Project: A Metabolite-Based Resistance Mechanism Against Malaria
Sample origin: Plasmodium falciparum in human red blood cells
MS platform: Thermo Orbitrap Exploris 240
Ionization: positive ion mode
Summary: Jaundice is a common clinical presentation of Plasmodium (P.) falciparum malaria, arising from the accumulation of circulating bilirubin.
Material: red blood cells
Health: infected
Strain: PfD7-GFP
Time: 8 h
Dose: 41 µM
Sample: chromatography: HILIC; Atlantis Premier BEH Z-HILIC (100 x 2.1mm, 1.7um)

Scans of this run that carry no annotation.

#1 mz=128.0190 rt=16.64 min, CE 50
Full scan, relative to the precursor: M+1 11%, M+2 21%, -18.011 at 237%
BIG PEAKS [> 50 %]: 82.065
MID-SIZE PEAKS [15–50 %]: 63.049, 102.929

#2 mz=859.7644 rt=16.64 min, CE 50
BIG PEAKS [> 50 %]: 773.446

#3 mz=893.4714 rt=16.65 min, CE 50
BIG PEAKS [> 50 %]: 535.645, 747.660, 679.803, 846.094, 634.847, 417.194, 779.112, 480.871, 740.818, 435.626, 679.318, 884.557, 889.669, 570.706, 400.700, 471.357

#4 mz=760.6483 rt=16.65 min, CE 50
BIG PEAKS [> 50 %]: 110.071, 84.081
MID-SIZE PEAKS [15–50 %]: 120.081, 86.097, 129.102, 83.060

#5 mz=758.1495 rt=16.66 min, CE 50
BIG PEAKS [> 50 %]: 110.071, 84.081
MID-SIZE PEAKS [15–50 %]: 229.840, 318.757

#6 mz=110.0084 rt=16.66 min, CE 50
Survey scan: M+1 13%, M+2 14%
BIG PEAKS [> 50 %]: 86.992, 44.003, 91.167, 57.353

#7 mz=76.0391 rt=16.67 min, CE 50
BIG PEAKS [> 50 %]: 65.161, 62.807, 43.661, 47.349, 45.751, 65.156

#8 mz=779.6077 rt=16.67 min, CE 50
BIG PEAKS [> 50 %]: 559.729, 732.855, 402.407, 726.428, 479.541, 630.353, 663.868, 733.574, 421.532, 610.056, 411.612, 402.273

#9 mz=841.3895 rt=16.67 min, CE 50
BIG PEAKS [> 50 %]: 817.890

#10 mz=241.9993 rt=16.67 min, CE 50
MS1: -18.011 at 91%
BIG PEAKS [> 50 %]: 106.415, 207.432, 192.356, 78.760, 87.903

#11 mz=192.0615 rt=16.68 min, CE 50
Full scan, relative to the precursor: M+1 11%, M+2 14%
BIG PEAKS [> 50 %]: 46.307, 74.210

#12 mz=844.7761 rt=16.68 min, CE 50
BIG PEAKS [> 50 %]: 845.220, 1437.877, 2444.973, 1780.337

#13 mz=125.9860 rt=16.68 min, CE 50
BIG PEAKS [> 50 %]: 108.044
MID-SIZE PEAKS [15–50 %]: 96.389, 73.868, 53.012

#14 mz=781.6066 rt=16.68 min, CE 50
BIG PEAKS [> 50 %]: 514.463

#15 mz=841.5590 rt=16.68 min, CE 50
BIG PEAKS [> 50 %]: 774.935

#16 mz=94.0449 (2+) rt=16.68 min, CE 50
BIG PEAKS [> 50 %]: 71.029, 82.537
MID-SIZE PEAKS [15–50 %]: 62.024, 73.532, 94.045
SMALL PEAKS [≤ 15 %]: 71.530, 59.521, 80.034, 62.524, 177.098, 76.411, 53.019, 55.884, 46.190, 45.466, 62.131

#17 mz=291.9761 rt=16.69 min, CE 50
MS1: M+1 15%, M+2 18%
BIG PEAKS [> 50 %]: 228.419, 147.686, 62.153, 165.780
MID-SIZE PEAKS [15–50 %]: 151.419, 118.242, 196.267, 63.333, 112.954

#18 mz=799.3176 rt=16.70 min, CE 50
BIG PEAKS [> 50 %]: 585.343, 626.939, 553.309, 767.423, 575.510, 443.501, 536.315, 663.498, 577.094, 730.571, 413.287, 756.031, 400.095, 422.012

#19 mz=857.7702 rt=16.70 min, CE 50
BIG PEAKS [> 50 %]: 720.393

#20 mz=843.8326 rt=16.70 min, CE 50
BIG PEAKS [> 50 %]: 5846.800, 843.779

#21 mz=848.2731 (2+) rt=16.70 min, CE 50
BIG PEAKS [> 50 %]: 1171.352, 250.127, 625.971, 582.685, 195.538, 201.404, 171.559

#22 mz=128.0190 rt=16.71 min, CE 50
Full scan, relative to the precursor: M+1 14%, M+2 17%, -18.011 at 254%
BIG PEAKS [> 50 %]: 82.065
MID-SIZE PEAKS [15–50 %]: 84.107, 76.069

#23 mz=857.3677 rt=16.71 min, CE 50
BIG PEAKS [> 50 %]: 789.985, 845.982

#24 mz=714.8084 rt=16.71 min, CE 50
BIG PEAKS [> 50 %]: 589.882

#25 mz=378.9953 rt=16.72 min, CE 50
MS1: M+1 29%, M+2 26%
BIG PEAKS [> 50 %]: 54.014, 124.220, 180.183, 159.876, 94.302, 53.555, 177.423

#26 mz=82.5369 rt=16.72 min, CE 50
BIG PEAKS [> 50 %]: 42.034
SMALL PEAKS [≤ 15 %]: 60.853, 62.031, 47.812

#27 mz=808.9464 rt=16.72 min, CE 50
BIG PEAKS [> 50 %]: 110.071, 86.096
MID-SIZE PEAKS [15–50 %]: 161.897, 207.092, 355.061

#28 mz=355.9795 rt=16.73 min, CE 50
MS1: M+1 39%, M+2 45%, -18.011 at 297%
BIG PEAKS [> 50 %]: 228.424, 148.956, 142.547
MID-SIZE PEAKS [15–50 %]: 163.348, 280.168

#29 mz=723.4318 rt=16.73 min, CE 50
BIG PEAKS [> 50 %]: 110.071
MID-SIZE PEAKS [15–50 %]: 84.081, 713.521, 176.829, 186.786, 177.007

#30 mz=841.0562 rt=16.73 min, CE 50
BIG PEAKS [> 50 %]: 592.177, 606.003, 517.437

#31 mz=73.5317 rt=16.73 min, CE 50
BIG PEAKS [> 50 %]: 46.065
SMALL PEAKS [≤ 15 %]: 53.601, 60.910, 56.049, 58.243

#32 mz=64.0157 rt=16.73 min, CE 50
BIG PEAKS [> 50 %]: 49.109, 52.035, 53.822

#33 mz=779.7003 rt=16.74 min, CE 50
BIG PEAKS [> 50 %]: 514.594

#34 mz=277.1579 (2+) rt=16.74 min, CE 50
BIG PEAKS [> 50 %]: 84.081
MID-SIZE PEAKS [15–50 %]: 129.103, 60.044, 338.180, 175.119, 112.087, 228.436, 241.418, 172.478, 136.075, 215.704, 75.173, 69.956
SMALL PEAKS [≤ 15 %]: 128.680

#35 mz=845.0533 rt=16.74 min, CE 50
BIG PEAKS [> 50 %]: 110.072
MID-SIZE PEAKS [15–50 %]: 129.103, 120.081
SMALL PEAKS [≤ 15 %]: 169.883

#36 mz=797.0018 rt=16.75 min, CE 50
BIG PEAKS [> 50 %]: 794.790, 464.026

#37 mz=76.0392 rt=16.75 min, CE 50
BIG PEAKS [> 50 %]: 76.039, 51.263, 49.804, 71.216, 43.714

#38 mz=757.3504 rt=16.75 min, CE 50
BIG PEAKS [> 50 %]: 110.072, 84.081
MID-SIZE PEAKS [15–50 %]: 86.096, 190.013

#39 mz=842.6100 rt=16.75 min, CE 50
BIG PEAKS [> 50 %]: 110.071
MID-SIZE PEAKS [15–50 %]: 120.081, 129.102
SMALL PEAKS [≤ 15 %]: 93.044

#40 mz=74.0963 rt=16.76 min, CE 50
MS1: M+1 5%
BIG PEAKS [> 50 %]: 74.096
SMALL PEAKS [≤ 15 %]: 46.065

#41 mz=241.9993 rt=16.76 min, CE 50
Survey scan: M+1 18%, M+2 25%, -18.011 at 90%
BIG PEAKS [> 50 %]: 218.983, 133.157, 199.158, 147.755, 72.378, 53.495, 116.615, 101.731, 59.138, 184.378, 62.149

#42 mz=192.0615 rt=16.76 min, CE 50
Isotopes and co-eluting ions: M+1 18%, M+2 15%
BIG PEAKS [> 50 %]: 78.226, 77.103, 52.365

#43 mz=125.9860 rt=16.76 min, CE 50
BIG PEAKS [> 50 %]: 108.044, 59.431, 84.439, 40.219, 59.587

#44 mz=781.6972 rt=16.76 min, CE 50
BIG PEAKS [> 50 %]: 84.081, 120.081, 129.103, 86.097
MID-SIZE PEAKS [15–50 %]: 110.072, 84.044, 189.064

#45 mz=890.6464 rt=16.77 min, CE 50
BIG PEAKS [> 50 %]: 717.238, 869.581, 708.731, 512.162, 732.590, 609.871, 519.277, 446.556, 694.654, 803.765, 580.489, 829.636, 828.077, 702.964, 749.125, 481.136, 469.720, 690.124

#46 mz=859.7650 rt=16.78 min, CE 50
BIG PEAKS [> 50 %]: 726.058, 498.207, 795.923, 632.304, 426.942, 782.575, 416.304, 501.071, 726.998, 692.599, 720.237, 679.542, 405.056, 834.846, 560.833, 721.447, 705.112, 492.471

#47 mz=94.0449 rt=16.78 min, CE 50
BIG PEAKS [> 50 %]: 71.029
MID-SIZE PEAKS [15–50 %]: 62.024, 94.045
SMALL PEAKS [≤ 15 %]: 42.034, 52.020, 49.018

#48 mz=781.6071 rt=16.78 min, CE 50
BIG PEAKS [> 50 %]: 3932.773, 3226.170, 3653.222, 3656.844, 1168.596

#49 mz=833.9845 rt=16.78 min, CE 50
BIG PEAKS [> 50 %]: 493.613, 265.384, 142.440, 218.279

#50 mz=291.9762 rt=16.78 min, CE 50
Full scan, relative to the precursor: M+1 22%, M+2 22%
BIG PEAKS [> 50 %]: 55.970, 77.387, 88.979, 52.720

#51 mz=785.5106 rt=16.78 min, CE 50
BIG PEAKS [> 50 %]: 91.008, 208.998, 108.947, 692.196, 612.305

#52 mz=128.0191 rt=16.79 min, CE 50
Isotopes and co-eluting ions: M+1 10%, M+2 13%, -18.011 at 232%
BIG PEAKS [> 50 %]: 82.065
MID-SIZE PEAKS [15–50 %]: 81.082, 55.054

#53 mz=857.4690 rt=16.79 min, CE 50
BIG PEAKS [> 50 %]: 456.289

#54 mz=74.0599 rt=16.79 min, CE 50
BIG PEAKS [> 50 %]: 46.065
SMALL PEAKS [≤ 15 %]: 74.060

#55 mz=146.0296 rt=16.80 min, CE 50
BIG PEAKS [> 50 %]: 72.081
MID-SIZE PEAKS [15–50 %]: 112.112
SMALL PEAKS [≤ 15 %]: 129.138, 74.333, 95.503, 42.312

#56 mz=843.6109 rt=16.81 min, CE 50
BIG PEAKS [> 50 %]: 1093.706, 1114.546, 3236.448, 1141.608, 854.814

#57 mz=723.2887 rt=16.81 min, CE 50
BIG PEAKS [> 50 %]: 110.071, 84.081, 86.097
MID-SIZE PEAKS [15–50 %]: 469.251, 108.147

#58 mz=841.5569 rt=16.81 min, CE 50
BIG PEAKS [> 50 %]: 823.433, 664.325

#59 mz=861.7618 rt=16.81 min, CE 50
BIG PEAKS [> 50 %]: 761.932

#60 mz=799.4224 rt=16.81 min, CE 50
BIG PEAKS [> 50 %]: 797.580, 654.374, 495.113, 493.043, 605.396

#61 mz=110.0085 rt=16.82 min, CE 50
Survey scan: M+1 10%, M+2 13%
BIG PEAKS [> 50 %]: 46.282, 52.164, 65.228, 46.977, 67.845, 47.047, 90.713, 63.395

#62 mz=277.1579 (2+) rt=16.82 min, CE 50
BIG PEAKS [> 50 %]: 84.081, 129.103
MID-SIZE PEAKS [15–50 %]: 338.183, 60.044, 135.819, 136.076, 88.509, 129.626, 70.065, 175.119, 101.234, 73.842, 332.535, 74.773, 66.767

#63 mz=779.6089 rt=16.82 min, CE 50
BIG PEAKS [> 50 %]: 460.079, 568.974

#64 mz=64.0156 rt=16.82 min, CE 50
BIG PEAKS [> 50 %]: 51.329, 61.129, 45.750, 47.273

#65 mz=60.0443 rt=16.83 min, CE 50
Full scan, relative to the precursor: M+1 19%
BIG PEAKS [> 50 %]: 60.044
MID-SIZE PEAKS [15–50 %]: 43.018
SMALL PEAKS [≤ 15 %]: 42.034, 50.530

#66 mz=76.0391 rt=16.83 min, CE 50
BIG PEAKS [> 50 %]: 76.039
MID-SIZE PEAKS [15–50 %]: 44.501, 62.591, 51.117

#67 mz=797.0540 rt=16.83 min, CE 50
BIG PEAKS [> 50 %]: 490.042, 515.446, 508.551, 612.121, 651.574, 696.114, 723.302, 701.155, 586.974, 401.721, 789.840, 518.304, 412.539, 599.929, 684.046, 406.876

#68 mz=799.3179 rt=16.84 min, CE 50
BIG PEAKS [> 50 %]: 775.366

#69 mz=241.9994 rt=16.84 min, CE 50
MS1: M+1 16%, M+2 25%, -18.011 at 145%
BIG PEAKS [> 50 %]: 223.582, 92.868, 86.824

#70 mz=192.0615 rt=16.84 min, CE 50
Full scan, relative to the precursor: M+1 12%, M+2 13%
BIG PEAKS [> 50 %]: 46.343, 78.542, 94.525

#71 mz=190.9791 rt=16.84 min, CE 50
BIG PEAKS [> 50 %]: 105.963, 113.204
MID-SIZE PEAKS [15–50 %]: 51.184, 48.955, 45.370, 51.569, 47.793, 95.623, 152.826

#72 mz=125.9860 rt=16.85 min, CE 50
BIG PEAKS [> 50 %]: 108.044, 65.101, 89.406, 84.960, 61.498, 121.055
MID-SIZE PEAKS [15–50 %]: 72.267, 107.564

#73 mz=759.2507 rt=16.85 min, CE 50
BIG PEAKS [> 50 %]: 674.494, 615.268, 558.274, 466.143, 550.308, 715.412, 639.688, 505.185, 664.994, 549.512, 509.039, 406.100, 530.684, 443.205, 635.029

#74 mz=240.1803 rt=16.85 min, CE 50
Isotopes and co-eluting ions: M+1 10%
BIG PEAKS [> 50 %]: 228.426, 56.544, 66.748, 238.669, 106.346
